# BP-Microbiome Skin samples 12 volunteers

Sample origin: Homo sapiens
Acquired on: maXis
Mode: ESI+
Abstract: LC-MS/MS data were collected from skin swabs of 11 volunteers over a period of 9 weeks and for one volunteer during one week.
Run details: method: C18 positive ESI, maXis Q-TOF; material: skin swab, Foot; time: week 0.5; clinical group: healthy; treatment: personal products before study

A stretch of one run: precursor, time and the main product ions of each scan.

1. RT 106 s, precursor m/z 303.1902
#m/z	Relative
111.119	18
116.073	43
155.103	26
183.118	45
189.086	46
200.914	44
217.077	43
240.059	41
281.893	47
285.033	40
285.281	37
303.190	100

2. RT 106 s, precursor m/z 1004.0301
#m/z	Relative
183.105	53
273.078	38
632.968	31
728.801	25
735.126	25
748.103	48
755.888	48
790.009	29
794.933	41
813.583	25
814.586	37
826.099	32
866.685	27
889.802	46
902.042	41
921.991	24
943.983	100
943.998	68
966.861	39
971.633	44
973.790	31
979.543	24

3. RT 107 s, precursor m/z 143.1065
#m/z	Relative
83.019	29
101.076	31
107.085	31
118.965	28
125.094	61
143.105	100

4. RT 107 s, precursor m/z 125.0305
#m/z	Relative
89.958	92
102.026	25
125.033	100

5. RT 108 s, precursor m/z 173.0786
#m/z	Relative
85.069	38
98.953	28
114.088	33
137.090	14
173.079	100

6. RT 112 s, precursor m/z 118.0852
#m/z	Relative
94.739	48
118.086	100

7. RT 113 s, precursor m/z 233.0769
#m/z	Relative
97.103	33
131.967	38
163.071	30
163.147	28
185.964	28
188.058	26
198.187	17
216.123	19
217.106	32
223.078	30
228.945	3
233.078	100

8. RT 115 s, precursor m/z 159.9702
#m/z	Relative
84.959	38
98.018	50
98.067	56
99.077	46
118.943	38
124.113	32
128.068	49
131.972	59
141.090	100
141.960	42
141.979	57
142.954	30
149.979	41
159.971	76

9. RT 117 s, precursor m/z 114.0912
#m/z	Relative
113.030	38
113.915	20
114.090	100

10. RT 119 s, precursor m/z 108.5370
#m/z	Relative
86.385	38
96.009	29
98.513	100
98.969	3
106.524	19

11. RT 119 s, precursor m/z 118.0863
#m/z	Relative
110.830	2
118.085	100

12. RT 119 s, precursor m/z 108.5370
#m/z	Relative
81.518	35
89.509	43
90.946	33
97.512	98
98.512	100
98.564	10

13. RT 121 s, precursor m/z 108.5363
#m/z	Relative
90.948	26
96.022	52
97.395	4
97.513	47
98.511	100
105.523	49

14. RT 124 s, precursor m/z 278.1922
#m/z	Relative
82.944	40
149.027	62
168.077	47
175.047	61
178.032	44
191.082	48
217.098	35
218.115	31
220.938	35
221.114	38
237.074	24
256.881	17
261.171	42
261.193	22
278.193	100

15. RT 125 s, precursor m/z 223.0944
#m/z	Relative
87.048	32
97.971	34
115.053	20
123.092	25
137.092	19
142.957	25
177.979	25
193.055	11
203.033	33
207.098	21
223.091	100

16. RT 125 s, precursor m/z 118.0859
#m/z	Relative
114.098	6
118.087	100

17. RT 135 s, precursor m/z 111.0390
#m/z	Relative
87.001	79
97.026	18
99.012	97
105.015	100
108.019	79

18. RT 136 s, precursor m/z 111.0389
#m/z	Relative
79.014	46
87.005	42
88.026	52
90.914	44
96.007	100
97.028	47
99.011	60
99.875	16
100.034	41
111.035	59

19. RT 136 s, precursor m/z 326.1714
#m/z	Relative
138.907	29
153.092	26
166.134	14
168.033	26
179.063	14
180.107	24
183.040	22
190.138	15
222.894	27
233.176	18
250.123	50
253.151	41
265.102	14
265.138	26
265.164	21
266.168	27
280.165	52
281.162	28
283.183	14
284.936	23
311.167	31
326.175	100

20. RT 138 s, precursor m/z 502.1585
#m/z	Relative
114.094	24
140.074	34
173.101	26
177.015	30
180.115	25
258.016	19
272.855	24
275.073	23
311.020	21
322.133	28
333.143	40
344.376	16
369.108	44
373.030	21
373.118	33
395.094	26
402.222	24
434.858	18
444.047	28
459.124	21
483.348	29
502.158	100

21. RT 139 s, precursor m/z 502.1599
#m/z	Relative
144.067	40
215.125	21
248.961	35
261.104	23
275.073	21
283.146	29
301.081	12
309.217	27
314.137	37
361.128	46
397.996	13
473.907	33
499.402	43
502.161	100

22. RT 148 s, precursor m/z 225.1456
#m/z	Relative
86.058	41
109.101	59
131.994	49
151.106	38
159.963	43
159.994	58
203.064	54
207.137	100
209.152	44

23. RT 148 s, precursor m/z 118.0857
#m/z	Relative
97.016	26
114.034	10
118.088	100

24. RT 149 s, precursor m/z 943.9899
#m/z	Relative
140.064	31
159.115	33
163.071	46
231.010	34
267.151	31
331.154	40
461.136	26
502.984	29
632.003	27
705.146	44
713.140	33
739.060	44
744.973	27
808.057	30
826.418	31
841.205	30
852.446	36
906.453	40
911.655	30
912.856	33
922.021	36
943.998	100

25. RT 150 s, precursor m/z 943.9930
#m/z	Relative
223.093	17
232.066	18
345.181	32
369.903	19
427.140	16
431.185	27
500.202	27
514.990	25
549.185	19
587.791	31
604.986	22
637.196	25
647.338	16
661.255	15
764.932	19
770.827	23
776.987	18
844.213	16
902.012	16
940.981	27
942.452	20
943.999	100

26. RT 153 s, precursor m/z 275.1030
#m/z	Relative
99.081	61
101.060	49
113.115	47
154.068	40
159.094	98
167.076	42
177.123	40
178.127	47
179.110	43
180.048	57
183.105	41
184.071	39
185.107	48
188.068	81
195.140	52
198.052	41
202.087	100
231.122	63
233.975	55
234.105	40
243.143	62
259.142	49

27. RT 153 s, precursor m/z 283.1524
#m/z	Relative
125.096	25
127.076	20
129.153	9
193.130	20
209.129	4
214.973	30
230.980	23
235.949	23
249.146	10
251.086	35
259.023	19
265.131	26
267.155	24
268.772	20
281.143	14
283.150	100

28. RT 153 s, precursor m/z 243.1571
#m/z	Relative
83.019	40
99.044	32
101.059	100
107.083	50
109.029	50
109.063	17
125.060	42
143.109	52
147.082	39
149.094	44
149.116	23
157.075	56
160.057	39
183.094	31
189.131	50
193.135	68
207.138	91
207.164	31
225.096	23
227.090	52
227.123	42

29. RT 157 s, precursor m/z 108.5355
#m/z	Relative
87.005	35
97.512	35
98.512	100
98.577	20
102.830	18

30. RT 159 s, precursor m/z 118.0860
#m/z	Relative
91.053	15
118.085	100

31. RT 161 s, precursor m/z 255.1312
#m/z	Relative
111.084	50
133.086	29
151.072	32
157.100	33
163.071	100
164.159	38
181.122	30
195.099	41
219.173	48
237.062	45
237.146	41
239.148	25

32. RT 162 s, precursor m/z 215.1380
#m/z	Relative
95.047	54
105.066	27
109.104	14
137.096	24
143.107	54
151.077	38
154.117	34
166.009	57
172.132	100
196.958	36
197.114	50
198.989	52
215.134	59

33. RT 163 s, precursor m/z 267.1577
#m/z	Relative
98.862	17
121.099	23
129.094	21
139.073	21
142.176	25
145.097	19
150.171	19
157.093	19
168.110	19
175.093	42
191.107	16
203.121	23
203.144	30
208.150	21
213.110	76
227.252	17
231.121	71
231.160	30
232.129	26
249.109	31
263.063	28
267.156	100

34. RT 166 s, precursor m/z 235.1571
#m/z	Relative
85.063	33
97.099	20
107.083	20
125.096	13
126.102	21
143.105	100
143.137	34
174.065	25
190.061	15
201.106	25
202.111	21
205.098	21
207.073	19
214.042	4
215.186	7
217.063	13
217.086	19
217.106	18
217.141	32
218.139	8
223.257	20

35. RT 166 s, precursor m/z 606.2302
#m/z	Relative
167.068	21
181.050	15
197.075	16
228.119	15
229.126	15
232.899	22
235.790	23
249.115	20
269.076	18
293.135	17
329.197	15
347.034	14
365.143	21
487.672	16
530.104	19
541.239	25
547.096	15
562.689	21
565.120	13
568.357	18
588.070	14
606.230	100

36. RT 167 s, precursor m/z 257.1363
#m/z	Relative
89.059	37
125.060	26
133.082	9
154.987	27
163.074	27
169.081	24
171.101	25
194.982	27
201.792	9
215.846	19
221.857	13
238.994	21
257.136	100

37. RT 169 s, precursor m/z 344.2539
#m/z	Relative
105.031	54
118.967	45
127.114	54
140.067	39
163.074	35
165.088	35
181.053	58
183.083	76
185.174	35
187.139	35
199.059	36
202.074	46
211.077	79
213.163	76
215.093	35
217.098	34
253.100	41
271.108	33
273.091	33
281.116	35
291.099	100
313.165	37

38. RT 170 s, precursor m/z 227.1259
#m/z	Relative
104.019	9
114.955	11
123.045	12
149.058	10
151.113	12
182.081	10
188.093	14
193.119	10
209.083	15
209.161	19
209.189	3
210.139	13
211.100	8
211.129	14
211.979	12
224.065	11
227.127	100

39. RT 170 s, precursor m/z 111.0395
#m/z	Relative
74.971	31
79.016	35
87.005	30
96.010	100
96.926	39
97.028	46
98.896	17
99.012	46
99.910	16
100.932	14

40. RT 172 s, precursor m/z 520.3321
#m/z	Relative
162.095	45
167.068	45
185.060	37
213.103	34
264.934	35
275.020	47
291.116	55
307.115	85
308.106	34
323.161	53
341.056	39
355.079	50
360.826	38
407.109	39
435.675	48
477.232	36
501.189	34
503.307	100
504.307	48
505.305	38
506.902	43
520.326	70

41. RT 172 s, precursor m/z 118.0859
#m/z	Relative
96.594	27
118.086	100

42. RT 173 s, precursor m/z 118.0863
#m/z	Relative
116.970	31
117.965	33
118.086	100
118.116	34

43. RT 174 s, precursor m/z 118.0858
#m/z	Relative
77.138	23
118.087	100

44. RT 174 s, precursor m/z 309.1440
#m/z	Relative
115.075	16
121.110	27
122.042	23
135.869	17
139.047	25
157.055	21
169.050	21
185.111	21
201.117	20
219.012	14
221.061	14
238.073	16
239.074	19
252.168	17
265.131	13
273.134	17
275.150	38
279.043	14
290.249	18
291.137	16
307.156	14
309.144	100

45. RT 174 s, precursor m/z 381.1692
#m/z	Relative
115.117	39
121.040	29
137.132	41
167.066	31
173.151	29
181.990	29
215.142	40
216.129	33
239.145	45
241.055	40
245.174	44
250.155	35
272.146	44
303.143	45
318.372	48
324.148	36
327.122	27
337.172	35
345.148	76
363.155	35
379.253	27
381.168	100

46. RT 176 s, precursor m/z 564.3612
#m/z	Relative
133.081	83
135.047	54
167.068	43
167.099	53
213.089	39
217.071	43
220.069	51
229.144	43
259.074	34
293.141	34
310.119	37
313.113	41
323.143	35
365.086	37
377.068	39
387.070	36
427.025	40
505.144	73
508.510	47
531.194	46
547.336	100
548.338	57

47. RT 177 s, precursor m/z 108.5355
#m/z	Relative
87.003	86
95.911	56
96.009	100
99.016	90
99.099	25

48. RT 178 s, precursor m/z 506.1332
#m/z	Relative
144.996	36
147.115	41
169.047	43
177.160	49
180.796	49
191.143	75
192.144	39
209.154	60
210.156	35
261.178	37
265.141	42
278.124	43
302.120	32
324.098	38
349.133	56
358.955	43
365.181	37
445.229	31
451.341	34
467.059	44
487.040	45
506.139	100

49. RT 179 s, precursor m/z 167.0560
#m/z	Relative
92.055	32
120.080	32
130.930	34
133.013	40
148.973	39
149.041	35
149.076	34
150.055	28
151.095	100
151.152	13
167.058	74

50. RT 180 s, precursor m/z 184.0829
#m/z	Relative
97.967	50
113.973	43
125.985	56
139.071	23
139.109	37
141.955	43
144.000	57
144.028	46
149.097	28
150.048	47
151.023	55
151.047	10
151.990	41
159.970	81
160.067	53
166.999	51
167.104	56
168.051	24
169.047	43
177.980	100

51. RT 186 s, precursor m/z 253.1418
#m/z	Relative
94.071	71
101.062	100
125.094	79
138.100	76
139.987	56
151.094	72
163.107	69
170.091	79
176.146	71
176.164	28
189.065	78
207.101	65
210.973	81
217.127	63
224.974	37

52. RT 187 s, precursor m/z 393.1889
#m/z	Relative
123.050	49
137.090	34
184.074	43
216.129	46
225.072	41
227.060	45
277.091	41
281.056	29
283.203	75
307.154	28
308.190	37
311.185	41
313.162	49
327.119	47
333.165	38
334.186	48
335.189	36
347.189	23
353.107	28
376.177	33
391.042	41
393.191	100

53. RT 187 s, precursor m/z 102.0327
#m/z	Relative
88.019	100
88.527	44
97.029	99
97.099	11
99.534	52

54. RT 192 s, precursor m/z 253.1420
#m/z	Relative
97.097	29
169.125	29
181.047	35
196.063	32
211.091	8
214.991	26
234.154	14
237.117	28
240.096	12
245.062	34
245.134	37
253.142	100

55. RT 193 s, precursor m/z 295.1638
#m/z	Relative
115.070	80
139.051	81
167.112	56
176.103	24
177.089	48
181.090	69
193.124	29
201.004	39
208.089	74
213.185	61
233.000	44
233.258	18
241.126	52
251.115	36
253.132	75
254.081	31
259.148	52
262.063	69
263.077	55
272.127	48
279.233	44
295.163	100

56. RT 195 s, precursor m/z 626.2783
#m/z	Relative
102.030	50
107.048	100
131.082	47
205.118	44
233.088	48
297.089	46
297.150	35
313.134	38
315.163	100
318.926	40
321.170	38
351.171	39
364.168	50
367.179	48
369.070	40
383.208	47
399.067	52
402.977	35
417.154	39
447.220	48
538.297	37
593.327	47

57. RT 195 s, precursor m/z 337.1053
#m/z	Relative
133.102	82
164.986	65
177.062	58
193.080	46
201.050	58
234.879	66
249.150	80
273.193	100
293.220	53
295.020	74
309.186	43
310.172	72
315.100	69
318.146	59
320.305	65

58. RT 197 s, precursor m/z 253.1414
#m/z	Relative
113.964	83
133.102	92
145.099	70
151.108	72
165.090	87
166.126	89
173.104	92
173.124	100
179.073	69
193.121	55
195.132	37
207.107	52
207.144	86
213.922	62
217.153	56
219.100	69
230.059	94
235.141	52
253.141	45

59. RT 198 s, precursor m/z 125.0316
#m/z	Relative
83.058	39
101.088	27
103.129	30
125.033	100

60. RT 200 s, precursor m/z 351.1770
#m/z	Relative
151.094	66
153.121	52
177.091	100
187.001	73
195.124	93
201.128	55
213.005	33
216.179	87
236.001	73
239.951	46
253.179	73
260.205	76
276.082	91
287.781	90
299.052	93
323.186	57
331.107	34
333.172	76
333.223	60
335.958	30
349.203	69
351.172	69

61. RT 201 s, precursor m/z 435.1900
#m/z	Relative
107.048	47
121.040	39
131.089	66
133.068	36
145.049	36
165.131	45
167.063	55
181.050	50
237.993	42
243.124	41
284.064	50
285.211	42
325.108	42
327.216	68
346.204	49
381.129	48
383.243	59
391.888	41
392.214	37
415.078	44
417.369	49
435.189	100

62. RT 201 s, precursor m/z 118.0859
#m/z	Relative
116.963	16
118.087	100

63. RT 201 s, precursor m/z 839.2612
#m/z	Relative
152.046	44
170.049	32
181.049	100
241.070	40
248.911	30
261.078	45
265.138	30
270.068	30
285.093	30
295.074	32
299.929	40
325.115	34
325.183	32
343.106	34
420.107	32
487.180	30
527.161	34
531.198	32
629.142	36
645.195	35
749.234	42
836.030	60
